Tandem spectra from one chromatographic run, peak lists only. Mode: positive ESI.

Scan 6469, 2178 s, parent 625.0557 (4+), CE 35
strong (>30%): 584.7698 740.0308 746.0944 779.1345
medium (5-30%): 263.1141 580.5143 664.0385 674.1388 692.0611 727.9787 734.0604 779.9322 1928.1423 1938.5623 1955.3611 1962.8187 1980.3097 1983.6755 1991.7634 1996.9968
weak (<5%): 773.4232 1922.5953

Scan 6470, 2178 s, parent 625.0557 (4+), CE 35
strong (>30%): 740.0511 745.9323 1828.3153 1904.9778 1967.7870 1987.8787 1998.6442
medium (5-30%): 580.0784 584.7114 673.8885 691.8682 733.7043 779.1933 1832.4000 1910.4099 1931.4410 1941.3402 1961.2921 1969.2220 1984.7762 1986.4417 1999.8387

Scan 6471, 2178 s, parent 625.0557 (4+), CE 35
strong (>30%): 740.2200 746.1135 1921.1769 1969.1976
medium (5-30%): 263.2252 580.2875 584.9557 664.0444 673.9765 692.1019 702.9444 734.4789 779.0616 779.7392 1922.6344 1952.8319 1978.9130 1991.9696
weak (<5%): 674.7589 733.6964 1909.7709 1928.1759

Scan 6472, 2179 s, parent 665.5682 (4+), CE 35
strong (>30%): 787.9538 793.9075 799.9637 1989.1241
medium (5-30%): 263.1552 625.0820 637.3647 721.9949 727.8625 746.0065 757.0557 833.0306 1876.2374 1896.2726 1920.3812 1928.8214 1943.9388 1962.8739 1965.3455 1969.2244 1987.1708 1994.3038

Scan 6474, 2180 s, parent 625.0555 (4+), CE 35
strong (>30%): 584.7344 740.0298 746.0253
medium (5-30%): 263.2396 673.9758 692.0397 702.9056 733.9573 773.2538 779.2239 1915.1549 1967.0770 1973.0187 1977.2874 1982.9996 1984.3273 1986.1512 1993.9802 1994.9581 1999.8127
weak (<5%): 579.8945 1960.2255

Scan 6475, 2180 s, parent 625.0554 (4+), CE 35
strong (>30%): 740.0707 746.0639
medium (5-30%): 263.1371 580.1945 584.7063 663.9021 674.0402 691.9461 702.9163 734.1600 779.4589 1990.2512
weak (<5%): 696.8289 1947.1594

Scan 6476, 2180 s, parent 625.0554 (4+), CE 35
strong (>30%): 739.8882 745.8796
medium (5-30%): 263.0840 584.5505 663.8862 673.8987 691.9393 703.0078 733.9177 779.2045 1937.8201 1951.8824 1952.8245 1955.9705 1956.6212 1963.1483 1964.4944 1967.9333 1974.4666 1988.4166 1990.4811 1995.8385

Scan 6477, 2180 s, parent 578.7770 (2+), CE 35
strong (>30%): 535.4100 561.0401 569.9348
medium (5-30%): 478.2597 505.3010 545.3390 565.1462 592.4704 605.2693 622.3183 679.3221 808.5402 832.4384 922.5289 1009.5620
weak (<5%): 638.0741

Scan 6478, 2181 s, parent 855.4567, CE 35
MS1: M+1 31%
strong (>30%): 642.3418 709.3880 821.3455 838.3555
medium (5-30%): 496.2910 610.3500 625.2736 692.3452
weak (<5%): 836.8942

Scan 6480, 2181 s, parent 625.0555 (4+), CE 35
strong (>30%): 740.0763 746.0684
medium (5-30%): 263.1994 584.7885 664.0181 674.0170 691.5761 692.2191 703.1801 733.9788 779.3547
weak (<5%): 697.0627 1881.7784 1953.2542

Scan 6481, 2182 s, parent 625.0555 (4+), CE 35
strong (>30%): 739.8520 745.8392
medium (5-30%): 263.1801 584.5290 663.8367 674.0139 691.8281 696.8022 702.9586 733.7809 779.2172 1904.9274 1972.8331 1974.7687 1989.5326 1992.4052

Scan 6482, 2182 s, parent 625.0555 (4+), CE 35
strong (>30%): 746.1284
medium (5-30%): 263.1391 584.8132 664.1035 674.1120 691.9563 702.9545 734.0187 739.9371 740.5425 779.6508 1955.5212 1997.9152
weak (<5%): 686.1080 1958.3114

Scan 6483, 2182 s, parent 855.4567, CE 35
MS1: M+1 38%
strong (>30%): 642.4102 838.4264
medium (5-30%): 610.4036 625.3979 709.5312 820.7703 821.5153
weak (<5%): 692.4603

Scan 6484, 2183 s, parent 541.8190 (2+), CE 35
strong (>30%): 412.4225 468.7729 823.5396 936.6584 937.7328
medium (5-30%): 260.1555 455.0255 460.3607 469.4067 532.7401 533.3895 710.5745 756.4043 824.5554
weak (<5%): 373.2711 414.4518 582.2726

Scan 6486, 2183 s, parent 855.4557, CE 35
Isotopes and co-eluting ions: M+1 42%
strong (>30%): 642.4791 838.4396
medium (5-30%): 610.4078 625.4249 692.3960 709.4426 821.0065 821.6104 837.7473

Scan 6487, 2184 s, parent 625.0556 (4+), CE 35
strong (>30%): 740.1441 745.7552 746.3555
medium (5-30%): 263.2462 577.2653 584.9278 674.2194 691.9814 703.2104 728.1031 733.9410 734.5536 779.4789 1932.8656 1935.0154 1967.4138 1979.8148 1990.2551 1995.1342 1997.7328
weak (<5%): 584.1612 778.4770

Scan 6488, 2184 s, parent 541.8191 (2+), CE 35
strong (>30%): 412.4963 468.8940 823.5571 936.6500 937.7019
medium (5-30%): 260.2607 327.2638 454.9099 459.9211 532.8916 710.6169 756.5230 824.5771
weak (<5%): 419.3178 582.3860 711.5963

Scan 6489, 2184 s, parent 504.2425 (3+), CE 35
strong (>30%): 642.6198
medium (5-30%): 388.3253 493.1410 643.5022 704.1685
weak (<5%): 228.0427 633.7195

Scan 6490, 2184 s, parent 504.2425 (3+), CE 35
strong (>30%): 642.5623
medium (5-30%): 388.3281 493.0622 704.0825

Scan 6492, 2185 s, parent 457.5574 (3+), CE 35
strong (>30%): 442.9286 445.8126
medium (5-30%): 356.2401 378.8714 434.1917 469.1743 499.4513 563.8592 597.1582
weak (<5%): 439.3625 441.1842

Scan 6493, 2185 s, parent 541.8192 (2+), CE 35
strong (>30%): 468.7832 823.5706 936.6064 937.7371
medium (5-30%): 260.2149 327.3280 373.1274 412.2263 460.2618 469.4846 530.2401 532.8629 710.4658 711.5257 756.3887 824.6861
weak (<5%): 419.4011 476.6069 485.1298 593.3488

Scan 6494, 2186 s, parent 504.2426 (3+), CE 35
strong (>30%): 642.6392
medium (5-30%): 388.4745 492.8496 704.0190
weak (<5%): 228.1020 633.7007

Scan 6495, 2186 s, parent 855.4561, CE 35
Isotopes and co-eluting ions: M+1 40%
strong (>30%): 642.4249 838.3740
medium (5-30%): 610.3810 625.4147 643.4356 709.4565 710.4558 821.4152 822.4926 839.4341
weak (<5%): 496.3640 626.2922 692.3875

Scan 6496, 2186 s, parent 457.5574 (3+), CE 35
strong (>30%): 442.9863 445.8440
medium (5-30%): 356.0828 378.8941 434.1608 440.0593 469.1157 499.6034 564.0410
weak (<5%): 441.1207

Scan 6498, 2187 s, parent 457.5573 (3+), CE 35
strong (>30%): 442.9159 445.8020
medium (5-30%): 356.1009 378.8938 434.1100 439.6370 469.1476 499.5121 564.1574 597.1998
weak (<5%): 423.1539 440.9736

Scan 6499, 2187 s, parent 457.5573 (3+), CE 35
strong (>30%): 378.8924 442.8529 443.5663 445.8687 499.5466
medium (5-30%): 356.0826 423.2016 434.1183 440.2406 441.1978 469.1422 564.0856 597.2364
weak (<5%): 439.4994

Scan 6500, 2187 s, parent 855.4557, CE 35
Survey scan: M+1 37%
strong (>30%): 642.4120 643.4168 821.4760 838.4778 839.5059
medium (5-30%): 610.3435 625.3578 626.3867 709.4020 710.4920 820.7881 822.4196 837.8050
weak (<5%): 496.3581 593.3245

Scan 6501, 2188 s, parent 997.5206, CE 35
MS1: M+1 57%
strong (>30%): 569.3766 656.4584 865.5372
medium (5-30%): 524.3807 552.5265 752.4922 785.3280 847.5343 979.4602 980.5237
weak (<5%): 455.0804 760.3167

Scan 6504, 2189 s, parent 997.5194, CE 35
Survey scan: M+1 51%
strong (>30%): 569.4716 656.4664 847.5548 865.4630
medium (5-30%): 552.4638 635.1986 734.3416 752.5366 785.3381 979.5128 980.4673
weak (<5%): 506.3119

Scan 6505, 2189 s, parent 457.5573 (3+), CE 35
strong (>30%): 442.9192 445.7547
medium (5-30%): 356.1119 378.9409 434.1829 441.0575 469.1253 499.4930 563.8701 597.2071
weak (<5%): 439.4724

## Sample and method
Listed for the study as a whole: food metagenome, blank sample
MS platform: LTQ-FT (Thermo Fisher Scientific)
This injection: organism: food metagenome; food: Lactic acid bacteria beverages
Project: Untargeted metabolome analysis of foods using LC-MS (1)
